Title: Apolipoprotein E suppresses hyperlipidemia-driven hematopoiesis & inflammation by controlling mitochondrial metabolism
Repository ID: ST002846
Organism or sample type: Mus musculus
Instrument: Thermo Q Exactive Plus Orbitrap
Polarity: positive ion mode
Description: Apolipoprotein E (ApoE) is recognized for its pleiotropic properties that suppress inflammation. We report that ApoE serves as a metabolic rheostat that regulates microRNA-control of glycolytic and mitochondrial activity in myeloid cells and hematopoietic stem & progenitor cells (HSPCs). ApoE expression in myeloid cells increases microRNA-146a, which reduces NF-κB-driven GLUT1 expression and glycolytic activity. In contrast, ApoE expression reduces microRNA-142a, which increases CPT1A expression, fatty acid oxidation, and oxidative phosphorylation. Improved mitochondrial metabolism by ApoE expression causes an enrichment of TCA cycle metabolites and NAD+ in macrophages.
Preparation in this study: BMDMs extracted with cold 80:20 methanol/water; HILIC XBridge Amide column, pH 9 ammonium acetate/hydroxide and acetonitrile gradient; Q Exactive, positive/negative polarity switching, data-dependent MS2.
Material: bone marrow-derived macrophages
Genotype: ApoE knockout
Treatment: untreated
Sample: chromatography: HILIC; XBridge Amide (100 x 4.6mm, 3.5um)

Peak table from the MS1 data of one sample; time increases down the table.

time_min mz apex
4.28 316.211 9.6e4
4.28 196.154 9.6e4
4.28 290.160 9.5e4
4.28 276.180 9.3e4
4.28 241.179 9.3e4
4.28 166.086 9.0e4
4.28 395.195 8.9e4
4.28 364.142 8.8e4
4.28 185.117 8.7e4
4.28 151.102 8.6e4
4.28 60.064 8.4e4
4.28 151.090 8.2e4
4.28 230.139 8.0e4
4.28 243.928 7.8e4
4.28 304.175 7.7e4
4.28 174.149 7.4e4
4.28 254.160 7.1e4
4.28 316.196 6.6e4
4.28 139.050 6.3e4
4.28 213.148 6.2e4
4.28 164.082 5.5e4
4.28 142.086 5.4e4
4.28 332.242 5.2e4
4.31 130.086 8.2e5
4.31 169.126 5.1e5
4.31 116.071 5.1e5
4.31 150.112 1.5e5
4.31 113.107 1.4e5
4.31 255.159 1.2e5
4.31 327.201 1.1e5
4.31 238.165 1.0e5
4.31 288.180 9.8e4
4.31 100.112 9.5e4
4.31 293.115 8.4e4
4.31 245.174 8.3e4
4.31 234.133 8.2e4
4.31 145.097 8.2e4
4.31 127.086 8.1e4
4.31 298.186 8.0e4
4.31 253.190 7.5e4
4.31 190.107 7.2e4
4.31 304.061 7.0e4
4.31 290.196 6.6e4
4.31 308.116 6.4e4
4.31 168.130 5.6e4
4.31 225.134 4.5e4
4.34 118.086 1.0e6
4.34 186.058 8.4e5
4.34 89.060 6.9e5
4.34 404.206 3.9e5
4.34 143.081 3.7e5
4.34 232.154 2.9e5
4.34 125.071 1.8e5
4.34 202.107 1.4e5
4.34 278.106 1.3e5
4.34 107.070 9.2e4
4.34 201.975 8.1e4
4.34 375.098 7.5e4
4.34 123.051 6.4e4
4.34 80.049 5.8e4
4.34 208.118 5.8e4
4.34 208.162 5.5e4
4.34 115.070 5.0e4
4.36 104.071 2.7e5
4.36 188.957 1.4e5
4.36 387.180 1.1e5
4.36 84.057 1.1e5
4.36 151.090 7.9e4
4.36 259.190 7.5e4
4.36 199.149 7.4e4
4.36 144.102 7.2e4
4.36 124.052 6.5e4
4.36 242.864 6.4e4
4.36 87.055 6.3e4
4.36 155.106 5.6e4
4.36 267.157 5.1e4
4.36 98.071 5.1e4
4.36 246.133 4.2e4
4.39 193.118 6.4e4
4.39 147.076 6.0e4
4.39 213.112 5.4e4
4.42 123.092 7.0e4
4.42 214.253 5.1e4
4.42 204.159 4.8e4
4.42 84.081 4.5e4
4.45 146.980 1.1e6
4.45 114.066 1.0e6
4.45 136.062 2.7e5
4.45 69.045 1.3e5
4.45 326.217 1.3e5
4.45 126.077 1.0e5
4.45 112.062 1.0e5
4.45 110.071 1.0e5
4.45 109.076 8.1e4
4.45 122.071 7.8e4
4.45 318.190 7.3e4
4.45 96.056 6.6e4
4.45 241.143 5.3e4
4.45 148.087 4.7e4
4.45 149.082 4.6e4
4.45 149.071 4.0e4
4.45 122.096 3.6e4
4.48 86.096 2.1e5
4.48 88.076 1.2e5
4.48 125.082 1.0e5
4.48 312.155 9.1e4
4.48 66.034 8.2e4
4.48 151.103 8.1e4
4.48 302.196 7.8e4
4.48 279.093 7.2e4
4.48 511.772 6.9e4
4.48 102.091 6.8e4
4.48 113.071 6.6e4
4.48 86.060 5.7e4
4.48 178.123 4.8e4
4.48 193.122 4.1e4
4.48 79.042 3.8e4
4.48 217.115 3.7e4
4.51 172.097 3.7e5
4.51 208.918 3.3e5
4.51 215.128 2.7e5
4.51 337.142 2.5e5
4.51 253.083 1.7e5
4.51 228.196 1.6e5
4.51 100.076 1.6e5
4.51 394.847 1.2e5
4.51 426.795 1.1e5
4.51 341.817 1.0e5
4.51 199.180 9.6e4
4.51 148.097 8.4e4
4.51 187.126 8.1e4
4.51 226.890 6.5e4
4.51 166.097 6.5e4
4.51 347.335 6.3e4
4.51 183.101 6.2e4
4.51 187.061 6.0e4
4.51 99.055 5.5e4
4.51 224.095 5.1e4
4.51 176.092 4.7e4
4.51 257.138 4.6e4
4.51 249.134 4.5e4
4.51 187.057 4.2e4
4.51 304.248 4.0e4
4.54 224.892 4.5e5
4.54 67.042 2.8e5
4.54 309.869 2.8e5
4.54 218.138 2.5e5
4.54 325.843 2.2e5
4.54 201.112 2.1e5
4.54 141.913 1.8e5
4.54 239.068 1.4e5
4.54 410.821 1.4e5
4.54 259.165 1.3e5
4.54 129.102 1.1e5
4.54 145.985 9.4e4
4.54 158.081 7.7e4
4.54 222.149 7.7e4
4.54 172.133 7.3e4
4.54 255.063 6.2e4
4.54 225.189 5.8e4
4.54 495.798 5.5e4
4.54 381.168 5.5e4
4.54 296.116 5.2e4
4.54 255.120 4.9e4
4.54 596.749 4.4e4
4.54 311.867 4.3e4
4.54 212.128 4.3e4
4.54 239.164 4.0e4
4.56 123.941 8.1e5
4.56 240.866 2.9e5
4.56 310.131 2.0e5
4.56 243.134 1.7e5
4.56 155.070 1.4e5
4.56 293.896 1.3e5
4.56 303.191 8.2e4
4.56 260.149 7.7e4
4.56 223.094 7.5e4
4.56 188.092 7.4e4
4.56 158.117 6.7e4
4.56 207.124 6.0e4
4.56 200.164 4.8e4
4.56 340.232 4.4e4
4.56 527.746 4.3e4
4.56 304.211 4.2e4
4.59 282.191 1.4e5
4.59 164.967 1.2e5
4.59 111.055 1.0e5
4.59 146.081 9.8e4
4.59 189.057 9.7e4
4.59 268.103 9.3e4
4.59 327.841 5.7e4
4.59 198.052 4.5e4
4.59 103.955 4.5e4
4.59 288.200 4.4e4
4.59 268.131 4.0e4
4.59 179.106 3.8e4
4.62 147.055 9.3e4
4.62 134.071 8.7e4
4.62 218.175 8.2e4
4.62 111.066 7.1e4
